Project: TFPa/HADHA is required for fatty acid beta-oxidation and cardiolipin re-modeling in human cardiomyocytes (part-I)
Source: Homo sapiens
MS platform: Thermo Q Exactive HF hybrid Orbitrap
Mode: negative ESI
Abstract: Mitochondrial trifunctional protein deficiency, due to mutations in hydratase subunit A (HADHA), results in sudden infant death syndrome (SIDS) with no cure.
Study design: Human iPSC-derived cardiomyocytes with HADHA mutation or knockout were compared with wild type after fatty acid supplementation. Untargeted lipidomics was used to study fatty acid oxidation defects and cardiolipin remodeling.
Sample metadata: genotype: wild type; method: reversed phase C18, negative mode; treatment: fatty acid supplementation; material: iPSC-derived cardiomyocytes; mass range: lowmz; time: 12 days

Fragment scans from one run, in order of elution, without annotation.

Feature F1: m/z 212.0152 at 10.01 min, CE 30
ms2 = {148.1122: 100, 146.0965: 45, 141.0004: 32, 92.0494: 28, 136.0428: 22, 156.0115: 21, 212.0151: 5}

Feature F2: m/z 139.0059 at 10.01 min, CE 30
ms2 = {96.9589: 100, 139.0059: 29}

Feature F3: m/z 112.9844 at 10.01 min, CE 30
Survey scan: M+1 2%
ms2 = {94.0001: 100, 87.3632: 97}

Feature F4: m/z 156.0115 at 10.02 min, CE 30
ms2 = {156.0116: 100, 92.0494: 38, 88.0027: 3, 78.9720: 1, 79.9798: 1, 88.0390: 1, 101.0132: 1}

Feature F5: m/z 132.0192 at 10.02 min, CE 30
ms2 = {77.0134: 100, 91.0294: 34, 71.8347: 26}

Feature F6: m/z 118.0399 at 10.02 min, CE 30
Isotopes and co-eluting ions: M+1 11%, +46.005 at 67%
ms2 = {118.0400: 100, 91.0290: 42, 100.9246: 16}

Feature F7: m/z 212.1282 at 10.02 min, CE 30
ms2 = {148.1122: 100, 146.0966: 43, 141.0005: 30, 92.0494: 30, 136.0428: 21, 156.0115: 19}

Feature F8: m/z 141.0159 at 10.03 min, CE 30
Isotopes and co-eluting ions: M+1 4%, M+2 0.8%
ms2 = {128.5611: 100, 113.2101: 94, 83.9552: 92, 138.6744: 90, 77.2888: 83, 76.1667: 79}

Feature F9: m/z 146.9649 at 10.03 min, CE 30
ms2 = {130.1021: 100, 127.1403: 97, 135.2359: 96, 125.7706: 93}

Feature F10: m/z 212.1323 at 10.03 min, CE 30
ms2 = {148.1122: 100, 146.0965: 46, 141.0006: 31, 92.0493: 29, 136.0428: 22, 156.0113: 19}

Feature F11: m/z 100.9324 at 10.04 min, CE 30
ms2 = {100.9324: 100, 99.9246: 57}

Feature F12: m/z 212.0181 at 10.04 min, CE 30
ms2 = {148.1122: 100, 146.0966: 49, 141.0005: 38, 92.0494: 36, 136.0426: 23, 156.0116: 21, 212.0144: 7, 134.0271: 6}

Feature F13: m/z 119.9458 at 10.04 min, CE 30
ms2 = {119.9464: 100, 96.9181: 83}

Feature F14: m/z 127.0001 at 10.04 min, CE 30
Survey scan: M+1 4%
ms2 = {111.4822: 100, 78.3899: 95, 70.7077: 92, 77.8317: 90, 96.0530: 86, 85.4947: 85}

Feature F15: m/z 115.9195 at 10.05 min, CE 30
ms2 = {115.9196: 100, 89.0134: 23, 99.9247: 19, 96.0573: 5}

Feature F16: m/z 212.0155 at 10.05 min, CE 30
ms2 = {148.1122: 100, 146.0966: 49, 141.0005: 29, 92.0494: 29, 136.0427: 26, 156.0115: 22, 212.0140: 6, 134.0268: 6}

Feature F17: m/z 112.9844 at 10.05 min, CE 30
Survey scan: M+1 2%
ms2 = {105.0974: 100, 95.8561: 80, 77.0687: 79, 89.0393: 79, 72.0270: 77, 95.0633: 76, 70.8915: 73}

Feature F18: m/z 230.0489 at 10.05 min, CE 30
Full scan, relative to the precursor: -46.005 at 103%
ms2 = {184.0439: 100, 159.2077: 45, 218.9310: 43, 143.0027: 42}

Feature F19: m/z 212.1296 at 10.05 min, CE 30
ms2 = {148.1122: 100, 146.0965: 43, 141.0005: 30, 92.0493: 28, 136.0427: 22, 156.0114: 19, 134.0273: 5}

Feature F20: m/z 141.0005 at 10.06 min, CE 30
ms2 = {125.3470: 100, 119.1682: 99, 120.6827: 95}

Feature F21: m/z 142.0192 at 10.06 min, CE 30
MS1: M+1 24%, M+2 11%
ms2 = {115.0292: 100, 85.8296: 73, 70.8066: 67, 77.6631: 63}

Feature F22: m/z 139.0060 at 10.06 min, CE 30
ms2 = {96.9589: 100, 139.0060: 38, 87.8757: 4, 97.4581: 3}

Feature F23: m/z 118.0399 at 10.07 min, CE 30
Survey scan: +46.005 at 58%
ms2 = {118.0401: 100, 91.0291: 47, 100.9251: 24, 104.0756: 12}

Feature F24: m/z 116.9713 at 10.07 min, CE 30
ms2 = {99.9246: 100, 90.0083: 6, 75.1100: 3}

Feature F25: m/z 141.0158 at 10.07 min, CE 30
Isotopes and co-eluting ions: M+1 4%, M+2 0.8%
ms2 = {74.2317: 100, 93.1437: 98, 102.4029: 96, 92.5213: 93}

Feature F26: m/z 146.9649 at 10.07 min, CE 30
ms2 = {78.6352: 100, 101.5757: 88}

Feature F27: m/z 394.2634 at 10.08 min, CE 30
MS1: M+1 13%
ms2 = {220.7452: 100, 326.1859: 92, 271.0862: 89, 312.1716: 79, 77.9749: 74, 238.2198: 71}

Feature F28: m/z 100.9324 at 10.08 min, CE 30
ms2 = {100.9324: 100, 99.9246: 66}

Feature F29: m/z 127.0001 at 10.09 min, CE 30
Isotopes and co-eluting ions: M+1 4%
ms2 = {92.9811: 100}

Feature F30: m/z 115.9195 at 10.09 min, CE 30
ms2 = {115.9195: 100, 89.0132: 25, 99.9245: 25, 83.0299: 4}

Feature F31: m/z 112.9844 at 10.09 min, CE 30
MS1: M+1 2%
ms2 = {84.3792: 100, 87.3140: 91, 76.4008: 85}

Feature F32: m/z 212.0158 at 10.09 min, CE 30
ms2 = {148.1122: 100, 146.0965: 44, 92.0494: 31, 141.0003: 30, 136.0428: 23, 156.0117: 19}

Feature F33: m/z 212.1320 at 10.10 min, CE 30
ms2 = {148.1122: 100, 146.0966: 48, 141.0006: 32, 92.0493: 28, 136.0427: 22, 156.0115: 19}

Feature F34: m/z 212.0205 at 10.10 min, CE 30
ms2 = {148.1122: 100, 146.0965: 47, 92.0494: 29, 141.0004: 25, 156.0116: 20, 136.0427: 20}

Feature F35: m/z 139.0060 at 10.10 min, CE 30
ms2 = {96.9589: 100, 139.0057: 34, 106.8923: 5, 128.8597: 3}

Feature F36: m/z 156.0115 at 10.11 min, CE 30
ms2 = {156.0117: 100, 92.0493: 41, 88.0027: 5, 79.9801: 2, 78.9721: 1}

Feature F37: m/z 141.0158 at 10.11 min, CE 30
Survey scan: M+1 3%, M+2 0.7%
ms2 = {94.0913: 100, 89.6460: 100, 97.4919: 92, 84.5283: 88}

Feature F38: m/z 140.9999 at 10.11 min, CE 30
ms2 = {79.1684: 100}

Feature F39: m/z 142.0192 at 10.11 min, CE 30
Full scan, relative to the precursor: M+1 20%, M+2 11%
ms2 = {79.8459: 100, 114.6523: 90, 86.9360: 80}

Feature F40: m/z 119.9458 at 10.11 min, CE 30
ms2 = {120.0556: 100, 120.0194: 9, 118.7366: 7}
